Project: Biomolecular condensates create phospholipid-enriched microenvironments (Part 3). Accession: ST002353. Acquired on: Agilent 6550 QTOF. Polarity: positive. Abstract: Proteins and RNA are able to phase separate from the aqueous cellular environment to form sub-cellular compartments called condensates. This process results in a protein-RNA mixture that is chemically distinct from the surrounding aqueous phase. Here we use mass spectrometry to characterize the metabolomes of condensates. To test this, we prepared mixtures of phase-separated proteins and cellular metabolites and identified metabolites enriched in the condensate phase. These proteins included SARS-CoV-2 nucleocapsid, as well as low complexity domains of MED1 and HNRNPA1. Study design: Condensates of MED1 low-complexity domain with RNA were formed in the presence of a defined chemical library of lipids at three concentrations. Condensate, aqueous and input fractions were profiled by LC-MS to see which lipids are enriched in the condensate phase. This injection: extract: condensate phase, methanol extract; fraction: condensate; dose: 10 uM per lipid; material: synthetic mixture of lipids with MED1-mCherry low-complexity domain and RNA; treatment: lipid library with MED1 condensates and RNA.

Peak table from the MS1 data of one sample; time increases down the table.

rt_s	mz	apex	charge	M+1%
127	792.577	2.7e4	1	45
127	165.051	2.4e4	-	-
127	349.200	1.6e4	-	-
127	313.270	1.5e4	-	-
127	146.079	1.3e4	-	-
127	729.591	1.3e4	-	-
127	197.114	1.2e4	-	-
127	177.086	1.0e4	-	-
127	358.219	9.8e3	-	-
127	363.180	9.3e3	-	-
127	878.641	9.3e3	-	-
127	324.181	8.3e3	-	-
127	429.243	7.5e3	-	-
128	256.119	4.6e4	-	-
128	292.187	3.7e4	-	-
128	357.266	1.5e4	-	-
128	183.074	1.5e4	-	-
128	386.223	1.3e4	-	-
128	207.135	7.4e3	-	-
129	810.558	2.8e4	1	48
129	306.164	1.3e4	-	-
129	291.173	1.2e4	-	-
129	195.099	1.1e4	-	-
129	586.430	9.1e3	-	-
129	151.108	7.7e3	-	-
129	506.294	7.7e3	-	-
130	212.162	3.3e4	-	-
130	221.082	2.2e4	-	-
130	510.310	1.9e4	-	-
130	600.462	1.8e4	-	-
130	241.181	1.7e4	-	-
130	201.108	1.4e4	-	-
130	369.223	1.3e4	-	-
130	346.007	1.3e4	-	-
130	187.095	1.2e4	-	-
130	287.121	1.2e4	-	-
130	341.301	1.2e4	-	-
130	239.122	1.0e4	-	-
130	275.162	1.0e4	-	-
130	355.318	9.5e3	-	-
